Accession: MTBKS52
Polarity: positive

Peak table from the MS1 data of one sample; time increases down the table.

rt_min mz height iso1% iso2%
16.30 674.662 3.4e1 - -
16.30 600.555 2.5e1 - -
16.30 512.526 2.5e1 - -
16.30 546.498 2.3e1 - -
16.30 716.709 2.2e1 - -
16.30 371.273 1.7e1 - -
16.30 684.639 1.6e1 - -
16.30 112.521 1.6e1 - -
16.30 250.188 1.2e1 - -
16.30 493.439 1.2e1 - -
16.30 650.478 1.0e1 - -
16.30 662.663 4.2e1 - -
16.30 588.550 3.8e1 - -
16.30 657.611 1.3e1 - -
16.31 610.628 4.4e1 - -
16.31 628.584 3.5e1 - -
16.31 642.600 2.8e1 - -
16.31 635.626 2.8e1 - -
16.31 637.641 2.5e1 - -
16.31 561.514 2.4e1 - -
16.31 355.281 1.3e1 - -
16.32 336.332 2.9e1 - -
16.32 534.501 2.9e1 - -
16.32 111.521 2.4e1 - -
16.32 597.624 2.4e1 - -
16.32 508.490 2.3e1 - -
16.32 520.492 2.1e1 - -
16.32 532.490 2.1e1 - -
16.32 509.496 2.1e1 - -
16.32 680.705 1.9e1 - -
16.32 533.380 1.7e1 - -
16.32 679.446 1.3e1 - -
16.33 626.569 2.5e1 - -
16.33 514.533 2.2e1 - -
16.33 542.570 2.2e1 - -
16.33 410.357 1.6e1 - -
16.33 872.583 1.4e1 - -
16.33 527.416 1.2e1 - -
16.34 636.652 4.5e1 - -
16.34 540.557 3.7e1 - -
16.34 672.637 3.3e1 - -
16.34 644.627 3.3e1 - -
16.34 574.544 2.9e1 - -
16.34 528.428 1.9e1 - -
16.34 685.632 1.6e1 - -
16.35 651.681 2.4e1 - -
16.35 371.283 2.0e1 - -
16.35 339.356 1.9e1 - -
16.35 751.533 1.8e1 - -
16.35 639.681 1.7e1 - -
16.35 518.480 1.7e1 - -
16.35 567.580 3.1e1 - -
16.35 556.582 2.0e1 - -
16.35 509.348 1.8e1 - -
16.35 105.961 1.4e1 - -
16.35 870.566 1.1e1 - -
16.36 648.636 4.5e1 - -
16.36 550.535 4.2e1 - -
16.36 401.295 3.5e1 - -
16.36 102.132 2.1e1 - -
16.36 503.419 1.9e1 - -
16.36 484.500 1.6e1 - -
16.36 760.611 1.4e1 - -
16.37 624.641 4.4e1 - -
16.37 510.505 3.3e1 - -
16.37 555.577 2.1e1 - -
16.37 494.483 2.0e1 - -
16.37 170.099 1.4e1 - -
16.37 102.097 1.4e1 - -
16.38 618.596 4.6e1 - -
16.38 607.603 3.8e1 - -
16.38 182.194 3.2e1 - -
16.38 652.677 2.8e1 - -
16.38 484.486 2.3e1 - -
16.38 508.485 2.0e1 - -
16.38 872.603 1.3e1 - -
16.38 500.527 1.1e1 - -
16.39 605.580 3.6e1 - -
16.39 623.631 3.2e1 - -
16.39 563.538 3.0e1 - -
16.39 575.529 3.0e1 - -
16.39 710.675 1.6e1 - -
16.39 527.425 1.0e1 - -
16.39 542.453 8.7e0 - -
16.40 616.582 4.5e1 - -
16.40 551.535 3.6e1 - -
16.40 660.639 3.5e1 - -
16.40 630.605 3.5e1 - -
16.40 600.548 2.8e1 - -
16.40 621.425 1.9e1 - -
16.40 484.383 1.6e1 - -
16.40 790.580 1.1e1 - -
16.41 522.511 3.3e1 55 -
16.41 243.894 2.1e1 - -
16.41 341.270 2.1e1 - -
16.41 559.511 1.8e1 - -
16.41 147.933 1.0e1 - -
16.41 357.267 4.2e1 - -
16.41 587.527 3.0e1 - -
16.41 533.496 1.8e1 - -
16.41 832.646 1.7e1 - -
16.41 838.593 1.7e1 - -
16.41 675.542 1.4e1 - -
16.41 223.999 1.4e1 - -
16.42 588.556 3.7e1 - -
16.42 577.552 3.2e1 - -
16.42 539.538 3.1e1 - -
16.42 102.128 2.4e1 - -
16.42 643.610 1.9e1 - -
16.42 544.487 1.9e1 - -
16.42 407.344 1.5e1 - -
16.42 250.185 1.1e1 - -
16.43 554.565 4.5e1 - -
16.43 658.633 3.4e1 - -
16.43 686.668 2.6e1 - -
16.43 103.958 2.0e1 - -
16.43 186.984 1.5e1 - -
16.44 526.537 3.4e1 - -
16.44 788.611 2.8e1 - -
16.44 136.026 2.4e1 - -
16.44 243.891 2.3e1 - -
16.44 497.481 1.4e1 - -
16.45 644.614 3.9e1 - -
16.45 678.672 3.5e1 - -
16.45 642.602 2.7e1 - -
16.45 569.595 2.5e1 - -
16.45 570.610 2.4e1 - -
16.45 641.581 2.1e1 - -
16.45 613.549 1.7e1 - -
16.45 519.470 1.2e1 - -
16.45 492.465 1.2e1 - -
16.46 562.541 4.2e1 - -
16.46 579.568 4.1e1 - -
16.46 589.542 3.0e1 - -
16.46 567.570 2.7e1 - -
16.46 584.501 1.6e1 - -
16.46 749.554 3.4e1 - -
16.46 871.585 2.5e1 - -
16.46 520.489 2.4e1 - -
16.46 498.500 2.2e1 - -
16.46 217.105 2.2e1 - -
16.46 408.359 1.1e1 - -
16.46 228.201 9.1e0 - -
16.47 633.615 3.3e1 - -
16.47 569.587 2.7e1 - -
16.47 429.319 2.2e1 - -
16.47 533.484 1.8e1 - -
16.47 751.519 1.7e1 - -
16.47 696.630 1.4e1 - -
16.47 335.287 1.4e1 - -
16.47 507.467 1.3e1 - -
16.47 129.990 1.0e1 - -
16.48 603.569 3.3e1 - -
16.48 112.091 2.9e1 - -
16.48 534.511 2.9e1 - -
16.48 702.688 2.6e1 - -
16.48 273.166 2.5e1 - -
16.48 750.532 2.0e1 - -
16.48 506.476 1.6e1 - -
16.48 530.469 1.5e1 - -
16.48 545.493 1.4e1 - -
16.48 391.294 1.3e1 - -
16.48 555.466 1.0e1 - -
16.48 513.526 1.0e1 - -
16.49 182.197 3.9e1 - -
16.49 184.988 3.1e1 - -
16.49 701.570 2.8e1 - -
16.49 537.524 2.7e1 - -
16.49 583.610 2.6e1 - -
16.49 140.998 2.6e1 - -
16.49 561.512 2.2e1 - -
16.49 744.585 2.2e1 - -
16.49 523.503 1.8e1 - -
16.49 261.138 1.5e1 - -
16.49 689.600 1.4e1 - -
16.50 538.533 4.6e1 - -
16.50 630.594 4.0e1 - -
16.50 591.574 2.9e1 - -
16.50 645.617 2.1e1 - -
16.50 518.469 1.5e1 - -
16.51 610.630 4.7e1 44 -
16.51 609.613 3.3e1 - -
16.51 546.498 3.0e1 - -
16.51 413.276 2.8e1 - -
16.51 103.962 2.4e1 - -
16.51 714.672 2.4e1 - -
16.51 673.637 2.1e1 - -
16.52 602.568 4.5e1 - -
16.52 705.540 3.3e1 - -
16.52 542.568 2.9e1 - -
16.52 617.586 2.7e1 - -
16.52 704.699 2.6e1 - -
16.52 531.459 1.8e1 - -
16.52 718.735 1.8e1 - -
16.52 489.335 1.7e1 - -
16.52 636.649 4.3e1 - -
16.52 549.531 2.5e1 - -
16.52 341.276 2.1e1 - -
16.52 145.963 1.9e1 - -
16.52 533.367 1.4e1 - -
16.52 355.281 1.3e1 - -
16.53 646.635 4.7e1 - -
16.53 576.550 4.4e1 - -
16.53 674.654 3.1e1 - -
16.53 512.515 2.4e1 - -
16.53 543.463 1.7e1 - -
16.53 628.595 1.7e1 - -
16.53 694.724 1.3e1 - -
16.54 596.614 4.5e1 - -
16.54 593.588 3.6e1 - -
16.54 686.655 2.3e1 - -
16.54 521.492 1.8e1 - -
16.54 679.466 1.0e1 - -
16.55 568.584 4.8e1 - -
16.55 676.663 3.7e1 - -
16.55 621.621 3.4e1 - -
16.55 324.335 2.6e1 - -
16.55 186.988 1.0e1 - -
16.56 613.190 4.8e1 - -
16.56 357.262 3.1e1 - -
16.56 129.993 1.4e1 - -
16.56 141.003 1.2e1 - -
16.57 522.502 3.4e1 - -
16.57 684.642 2.3e1 - -
16.57 143.967 1.8e1 - -
16.57 609.504 1.3e1 - -
16.57 182.193 3.7e1 - -
16.57 548.523 3.4e1 - -
16.57 605.586 3.2e1 - -
16.57 690.690 2.7e1 - -
16.57 719.553 1.9e1 - -
16.57 556.593 1.6e1 - -
16.57 575.419 1.6e1 - -
16.58 628.583 3.9e1 - -
16.58 648.644 3.5e1 - -
16.58 597.609 2.9e1 - -
16.58 561.514 2.6e1 - -
16.58 584.610 2.4e1 - -
16.58 415.302 2.3e1 - -
16.59 568.578 4.7e1 - -
16.59 630.596 3.9e1 - -
16.59 624.641 3.6e1 - -
16.59 591.570 2.9e1 - -
16.59 598.634 2.5e1 - -
16.59 693.676 1.9e1 - -
16.59 541.562 1.2e1 - -
16.60 604.587 4.7e1 - -
16.60 566.574 4.6e1 - -
16.60 632.611 4.3e1 - -
16.60 635.642 2.6e1 - -
16.60 522.509 2.6e1 - -
16.60 716.701 2.6e1 - -
16.60 496.485 2.4e1 - -
16.60 573.521 2.3e1 - -
16.60 533.491 1.8e1 - -
16.60 568.464 1.6e1 - -
16.60 459.351 1.4e1 - -
16.60 511.512 1.3e1 - -
16.60 464.422 8.1e0 - -
16.61 338.349 4.8e1 - -
16.61 763.531 1.9e1 - -
16.61 518.470 1.6e1 - -
16.61 720.720 1.4e1 - -
16.61 513.523 9.1e0 - -
16.61 331.219 8.1e0 - -
16.62 553.553 3.6e1 - -
16.62 588.544 3.5e1 - -
16.62 670.623 2.1e1 - -
16.62 671.622 2.1e1 - -
16.62 763.511 1.7e1 - -
16.62 124.095 1.6e1 - -
16.62 327.255 1.6e1 - -
16.63 607.596 3.9e1 - -
16.63 406.336 3.2e1 - -
16.63 441.357 2.6e1 - -
16.63 485.382 2.6e1 - -
16.63 640.569 1.9e1 - -
16.63 872.597 1.3e1 - -
16.63 442.369 1.3e1 - -
16.63 576.554 4.5e1 - -
16.63 538.534 4.2e1 - -
16.63 605.578 3.8e1 - -
16.63 644.604 3.8e1 - -
16.63 664.668 3.7e1 - -
16.63 480.453 2.3e1 - -
16.63 487.374 2.3e1 - -
16.63 509.484 1.9e1 - -
16.63 124.090 1.2e1 - -
16.64 549.510 2.5e1 - -
16.64 631.610 2.5e1 - -
16.64 647.625 2.1e1 - -
16.64 129.989 1.3e1 - -
16.64 765.534 1.1e1 - -
16.65 638.668 3.5e1 - -
16.65 545.476 2.0e1 - -
16.65 484.492 1.9e1 - -
16.65 494.479 1.4e1 - -
16.66 273.171 2.0e1 - -
16.66 250.184 1.1e1 - -
16.67 146.984 3.5e1 - -
16.67 609.618 3.2e1 - -
16.67 422.332 3.0e1 - -
16.67 600.546 2.7e1 - -
16.67 583.607 2.2e1 - -
16.67 597.620 2.1e1 - -
16.67 556.588 1.9e1 - -
16.67 327.259 1.8e1 - -
16.68 436.348 3.6e1 - -
16.68 103.960 2.4e1 - -
16.68 598.620 2.0e1 - -
16.68 512.427 1.3e1 - -
16.68 102.075 1.2e1 - -
16.68 407.342 1.1e1 - -
16.68 602.564 4.2e1 - -
16.68 576.541 3.8e1 - -
16.68 565.534 2.9e1 - -
16.68 385.298 2.9e1 - -
16.68 633.604 2.7e1 - -
16.68 670.630 2.6e1 - -
16.68 613.547 2.1e1 - -
16.68 399.307 2.0e1 - -
16.68 105.960 1.3e1 - -
16.68 679.708 1.3e1 - -
16.69 690.686 2.6e1 - -
16.69 751.521 2.2e1 - -
16.69 498.503 1.8e1 - -
16.69 500.527 1.1e1 - -
16.70 644.607 4.0e1 - -
16.70 554.574 3.9e1 - -
16.70 614.562 3.0e1 - -
16.70 546.507 2.0e1 - -
16.70 523.492 1.9e1 - -
16.70 430.346 9.6e0 - -
16.71 551.535 3.1e1 - -
16.71 561.521 2.3e1 - -
16.71 506.466 1.8e1 - -
16.71 409.276 1.4e1 - -
16.71 708.508 1.2e1 - -
16.71 715.197 1.2e1 - -
16.72 646.629 4.8e1 - -
16.72 565.550 3.3e1 - -
16.72 647.624 2.9e1 - -
16.72 443.343 2.8e1 - -
16.72 712.665 1.8e1 - -
16.72 473.348 1.7e1 - -
16.72 557.478 1.5e1 - -
16.72 384.351 1.3e1 - -
16.72 184.990 1.2e1 - -
16.72 479.432 1.1e1 - -
16.73 618.589 4.6e1 - -
16.73 577.549 4.2e1 - -
16.73 112.087 1.9e1 - -
16.74 536.520 4.4e1 - -
16.74 570.595 1.9e1 - -
16.74 532.486 1.6e1 - -
16.74 139.993 1.3e1 - -
16.74 339.362 1.3e1 - -
16.74 564.562 4.5e1 - -
16.74 632.620 4.3e1 - -
16.74 601.537 3.0e1 - -
16.74 534.498 2.9e1 - -
16.74 690.696 2.4e1 - -
16.74 629.573 2.0e1 - -
16.74 279.172 2.0e1 - -
16.74 485.374 1.8e1 - -
16.75 674.655 4.7e1 - -
16.75 678.678 3.0e1 - -
16.75 649.645 2.9e1 - -
16.75 670.630 2.6e1 - -
16.75 716.703 1.7e1 65 -
16.75 170.105 1.0e1 - -
16.75 147.938 8.1e0 - -
16.76 616.585 4.1e1 - -
16.76 593.573 3.2e1 - -
16.76 663.488 3.0e1 - -
16.76 672.639 2.8e1 - -
16.76 102.130 2.7e1 - -
16.76 600.542 2.3e1 - -
16.76 730.726 2.0e1 - -
16.76 496.496 1.8e1 - -
16.76 641.585 1.7e1 - -
16.76 136.026 1.6e1 - -
16.77 783.597 1.2e1 - -
16.77 228.204 1.1e1 - -
16.77 372.309 9.9e0 - -
16.78 525.522 2.5e1 - -
16.78 611.656 1.8e1 - -
16.78 598.635 1.8e1 - -
16.78 527.543 1.7e1 - -
16.78 129.993 1.7e1 - -
16.78 927.247 1.2e1 - -
16.78 726.699 1.2e1 - -
16.78 722.767 1.0e1 - -
16.79 546.499 2.9e1 - -
16.79 642.587 2.5e1 - -
16.79 645.607 2.4e1 - -
16.79 682.639 2.2e1 68 -
16.79 523.502 2.1e1 - -
16.79 547.507 2.0e1 - -
16.79 112.091 1.9e1 - -
